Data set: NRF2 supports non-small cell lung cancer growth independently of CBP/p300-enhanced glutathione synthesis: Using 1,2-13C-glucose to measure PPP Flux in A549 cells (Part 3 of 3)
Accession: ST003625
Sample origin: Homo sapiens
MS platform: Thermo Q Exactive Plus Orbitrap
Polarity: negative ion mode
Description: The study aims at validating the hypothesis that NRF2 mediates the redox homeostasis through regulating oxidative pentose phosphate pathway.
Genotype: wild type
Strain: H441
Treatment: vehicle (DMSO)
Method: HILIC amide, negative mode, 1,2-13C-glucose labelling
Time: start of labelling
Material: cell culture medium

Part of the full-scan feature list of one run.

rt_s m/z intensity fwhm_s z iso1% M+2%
397 172.949 1.2e5 15 - - -
397 96.968 1.3e6 3 - - -
397 511.759 1.1e5 1 - - -
398 76.969 1.7e5 2 - - -
398 116.886 1.9e5 3 - - -
398 172.884 1.1e5 4 - - -
399 94.979 1.5e6 5 - - -
399 172.964 1.3e5 4 - - -
399 125.899 1.9e5 3 - - -
399 76.969 1.5e5 2 - - -
399 288.291 1.0e5 3 - - -
400 172.965 1.2e5 4 - - -
400 173.031 1.0e5 4 - - -
400 116.923 1.8e5 5 - - -
400 116.968 1.8e5 4 - - -
400 60.031 1.4e5 4 - - -
400 155.063 1.3e5 4 - - -
401 96.969 1.1e6 2 - - -
401 282.796 2.6e5 1 - - -
401 76.969 1.7e5 1 - - -
401 125.899 2.1e5 6 - - -
402 61.971 2.3e5 4 - - -
402 116.923 1.7e5 3 - - -
402 76.969 1.6e5 1 - - -
402 172.884 1.1e5 5 - - -
402 60.019 2.4e5 3 - - -
403 60.031 1.3e5 2 - - -
403 172.965 1.3e5 13 - - -
403 217.011 1.7e5 4 - - -
404 154.939 1.3e5 2 - - -
404 384.724 1.1e5 6 - - -
404 61.972 2.0e5 2 - - -
404 116.933 3.9e5 3 - - -
404 99.924 2.4e5 3 - - -
405 282.545 2.1e5 1 - - -
405 62.003 2.1e5 6 - - -
405 116.968 2.0e5 3 - - -
405 172.949 1.4e5 7 - - -
405 155.062 1.4e5 3 - - -
405 172.964 1.3e5 3 - - -
405 68.013 1.3e5 2 - - -
405 173.031 1.1e5 5 - - -
406 134.046 1.5e6 7 - - -
406 155.007 1.5e5 6 - - -
406 366.057 1.0e5 1 - - -
406 155.070 1.1e5 13 - - -
407 137.026 1.3e5 11 - - -
407 116.886 2.0e5 3 - - -
407 288.291 1.9e5 2 - - -
407 217.011 1.6e5 6 - - -
407 60.001 1.5e5 3 - - -
408 94.979 1.6e6 3 - - -
408 116.933 4.3e5 24 - - -
408 125.899 1.9e5 6 - - -
409 137.026 1.1e5 5 - - -
409 116.968 1.9e5 4 - - -
409 60.031 1.5e5 4 - - -
409 99.924 2.2e5 2 - - -
409 155.063 1.3e5 3 - - -
409 173.031 1.1e5 3 - - -
410 134.046 1.4e6 2 - - -
410 96.968 1.1e6 8 - - -
410 94.979 1.6e6 3 - - -
411 223.020 2.4e5 4 - - -
411 154.994 2.0e5 67 - - -
411 154.938 1.4e5 3 - - -
411 116.923 1.9e5 10 - - -
411 116.886 1.9e5 3 - - -
411 172.949 1.2e5 5 - - -
412 60.031 1.4e5 3 - - -
412 125.899 1.2e5 3 - - -
412 116.968 1.8e5 3 - - -
412 173.031 1.1e5 3 - - -
413 172.949 1.3e5 4 - - -
413 155.063 1.3e5 3 - - -
413 116.923 1.6e5 4 - - -
413 125.899 1.8e5 7 - - -
413 154.996 1.1e5 11 - - -
414 172.883 1.1e5 3 - - -
415 155.006 1.4e5 19 - - -
415 383.568 9.8e4 2 - - -
415 137.026 9.9e4 3 - - -
415 116.968 1.9e5 6 - - -
415 76.969 1.7e5 6 - - -
415 155.063 1.4e5 5 - - -
415 172.964 1.3e5 10 - - -
415 173.030 1.2e5 5 - - -
416 114.933 1.3e6 4 - - -
416 116.923 1.8e5 5 - - -
416 172.949 1.3e5 6 - - -
418 61.019 1.7e5 8 - - -
418 172.964 1.4e5 14 - - -
418 388.561 1.2e5 4 - - -
418 99.924 2.1e5 2 - - -
419 76.969 1.7e5 2 - - -
419 116.923 1.8e5 5 - - -
419 172.883 1.1e5 6 - - -
419 383.568 1.1e5 2 - - -
420 125.899 1.6e5 2 - - -
420 172.950 1.3e5 5 - - -
420 242.103 1.0e5 17 - - -
421 173.030 1.3e5 6 - - -
421 116.923 1.6e5 4 - - -
421 155.063 1.5e5 6 - - -
421 76.969 1.5e5 1 - - -
421 99.924 2.3e5 3 - - -
421 194.914 9.9e4 3 - - -
422 60.019 2.1e5 3 - - -
423 125.899 1.6e5 3 - - -
423 60.014 9.6e4 6 - - -
423 99.924 2.1e5 2 - - -
423 116.968 2.0e5 6 - - -
423 76.969 1.4e5 2 - - -
423 194.914 9.7e4 2 - - -
424 76.969 1.8e5 4 - - -
424 116.923 1.7e5 5 - - -
424 154.996 1.2e5 5 - - -
424 172.951 1.1e5 4 - - -
424 172.884 1.1e5 6 - - -
424 116.886 1.9e5 4 - - -
424 172.965 1.6e5 16 - - -
425 134.046 1.5e6 2 - - -
425 116.923 1.8e5 4 - - -
426 194.914 9.7e4 5 - - -
426 99.924 2.0e5 3 - - -
426 137.026 1.3e5 4 - - -
426 62.003 2.1e5 5 - - -
426 116.968 2.1e5 5 - - -
426 155.063 1.4e5 6 - - -
426 172.949 1.4e5 15 - - -
427 125.899 1.9e5 7 - - -
427 137.026 1.2e5 3 - - -
428 99.924 2.1e5 2 - - -
428 155.007 1.7e5 27 - - -
428 116.886 2.0e5 4 - - -
428 194.915 1.0e5 8 - - -
429 173.029 1.3e5 2 - - -
429 169.876 9.9e4 9 - - -
429 76.969 1.7e5 3 - - -
430 99.924 2.3e5 2 - - -
430 154.996 9.8e4 3 - - -
430 123.901 4.6e5 18 - - -
430 172.883 1.2e5 5 - - -
430 132.953 1.1e5 21 - - -
431 511.091 1.0e5 2 - - -
431 116.968 2.1e5 3 - - -
431 125.899 1.9e5 4 - - -
431 155.063 1.6e5 3 - - -
431 234.928 1.0e5 9 - - -
432 173.031 1.3e5 3 - - -
432 448.847 1.1e5 3 - - -
432 99.924 2.2e5 4 - - -
432 116.923 2.0e5 8 - - -
432 137.026 1.3e5 3 - - -
432 76.969 1.8e5 2 - - -
433 202.025 1.6e5 5 - - -
434 116.923 1.8e5 3 - - -
434 116.968 1.7e5 3 - - -
434 155.064 1.3e5 2 - - -
435 125.899 1.8e5 5 - - -
435 154.996 9.8e4 2 - - -
435 155.007 1.7e5 14 - - -
436 384.390 1.1e5 6 - - -
436 172.965 1.4e5 13 - - -
437 116.968 2.0e5 3 - - -
437 116.923 1.9e5 4 - - -
437 137.026 1.4e5 9 - - -
437 155.063 1.4e5 3 - - -
437 172.949 1.3e5 6 - - -
437 173.031 1.3e5 3 - - -
437 80.973 1.2e5 6 - - -
438 125.899 1.7e5 3 - - -
439 116.886 2.0e5 3 - - -
439 116.923 1.9e5 6 - - -
440 99.924 2.5e5 5 - - -
440 125.899 1.6e5 2 - - -
440 154.996 1.0e5 1 - - -
440 194.896 1.1e5 5 - - -
440 172.965 1.6e5 10 - - -
440 138.940 1.1e5 47 - - -
441 116.968 2.0e5 5 - - -
441 155.063 1.5e5 6 - - -
441 173.030 1.2e5 5 - - -
441 194.914 1.0e5 5 - - -
441 155.008 1.9e5 2 - - -
441 76.969 1.8e5 3 - - -
442 125.899 1.8e5 5 - - -
443 118.926 7.9e5 84 - - -
443 76.969 1.8e5 2 - - -
443 155.007 1.8e5 24 - - -
443 116.923 1.9e5 4 - - -
443 388.562 1.0e5 3 - - -
444 172.884 1.2e5 6 - - -
444 194.915 9.8e4 12 - - -
444 154.938 1.6e5 5 - - -
444 68.013 1.1e5 2 - - -
444 172.949 1.4e5 13 - - -
445 137.026 1.4e5 14 - - -
445 282.796 9.9e4 5 - - -
445 377.731 1.4e5 2 - - -
445 76.969 1.8e5 3 - - -
445 116.968 2.0e5 4 - - -
446 116.923 1.9e5 5 - - -
446 60.031 1.6e5 3 - - -
446 155.063 1.4e5 4 - - -
446 173.031 1.2e5 4 - - -
447 116.933 4.2e5 3 - - -
447 155.008 1.8e5 2 - - -
448 116.886 2.0e5 4 - - -
448 172.884 1.3e5 5 - - -
449 172.964 1.4e5 7 - - -
449 116.923 1.8e5 3 - - -
449 125.899 2.1e5 8 - - -
451 172.964 1.4e5 15 - - -
451 155.063 1.5e5 4 - - -
452 116.968 2.0e5 4 - - -
452 116.933 4.3e5 3 - - -
452 76.969 2.0e5 3 - - -
452 173.031 1.2e5 3 - - -
452 125.899 1.7e5 3 - - -
452 154.996 1.2e5 3 - - -
453 116.933 3.8e5 1 - - -
453 282.545 1.4e5 3 - - -
453 116.886 2.1e5 3 - - -
453 116.923 2.0e5 7 - - -
453 172.883 1.2e5 3 - - -
453 377.731 1.2e5 2 - - -
453 258.921 9.7e4 11 - - -
454 125.899 1.4e5 3 - - -
455 116.968 2.0e5 5 - - -
455 76.969 1.9e5 1 - - -
455 155.063 1.5e5 5 - - -
455 173.031 1.2e5 5 - - -
456 76.969 1.7e5 2 - - -
456 116.887 1.9e5 2 - - -
456 154.940 1.3e5 2 - - -
456 172.885 1.0e5 2 - - -
456 116.924 2.2e5 8 - - -
456 125.899 2.2e5 3 - - -
457 172.949 1.4e5 12 - - -
457 194.896 1.1e5 5 - - -
458 76.969 1.9e5 2 - - -
458 154.938 1.5e5 7 - - -
458 125.899 2.0e5 3 - - -
458 384.390 1.0e5 6 - - -
458 116.886 2.0e5 3 - - -
459 89.023 2.9e5 44 - - -
459 116.923 2.0e5 4 - - -
459 76.969 1.7e5 2 - - -
459 172.964 1.4e5 26 - - -
459 194.914 9.7e4 5 - - -
460 116.968 2.1e5 3 - - -
460 155.063 1.5e5 3 - - -
460 173.030 1.2e5 4 - - -
461 125.899 1.9e5 3 - - -
461 99.924 2.4e5 4 - - -
461 116.923 1.9e5 4 - - -
462 172.884 1.3e5 5 - - -
462 94.979 1.5e6 1 - - -
462 137.026 1.5e5 6 - - -
462 116.923 1.8e5 6 - - -
462 154.940 1.4e5 2 - - -
463 76.969 2.0e5 3 - - -
463 125.899 1.6e5 3 - - -
463 116.887 2.0e5 2 - - -
464 76.969 1.8e5 3 - - -
464 155.063 1.5e5 3 - - -
465 116.968 2.1e5 3 - - -
465 99.924 2.4e5 2 - - -
465 173.030 1.2e5 3 - - -
465 172.950 1.2e5 6 - - -
466 68.013 2.0e5 2 - - -
466 109.040 1.1e5 1 - - -
466 61.971 2.2e5 2 - - -
466 61.989 1.5e5 3 - - -
466 154.938 1.5e5 3 - - -
466 80.973 1.1e5 3 - - -
467 125.899 2.0e5 6 - - -
467 137.026 1.4e5 6 - - -
467 194.915 9.7e4 4 - - -
467 155.063 1.5e5 3 - - -
468 116.968 2.1e5 3 - - -
468 173.031 1.2e5 4 - - -
468 116.923 2.0e5 7 - - -
469 154.938 1.4e5 3 - - -
470 383.317 1.5e5 2 - - -
470 99.925 2.4e5 4 - - -
470 116.886 2.1e5 3 - - -
470 384.390 9.8e4 2 - - -
470 172.949 1.4e5 9 - - -
470 154.996 1.1e5 9 - - -
471 125.899 2.2e5 2 - - -
471 154.940 1.2e5 3 - - -
471 116.968 2.0e5 5 - - -
471 76.969 1.9e5 3 - - -
471 173.030 1.2e5 5 - - -
472 125.899 1.6e5 2 - - -
472 155.063 1.5e5 5 - - -
472 194.915 1.0e5 7 - - -
472 76.969 1.9e5 4 - - -
472 116.923 1.8e5 5 - - -
474 125.899 1.9e5 3 - - -
475 116.886 2.0e5 3 - - -
475 137.026 1.5e5 8 - - -
475 172.884 1.3e5 4 - - -
476 125.899 1.7e5 3 - - -
476 116.923 1.9e5 6 - - -
476 194.896 9.5e4 5 - - -
477 173.031 1.2e5 3 - - -
477 226.875 1.0e5 3 - - -
478 76.969 1.8e5 3 - - -
479 99.925 2.7e5 6 - - -
479 60.001 1.1e5 2 - - -
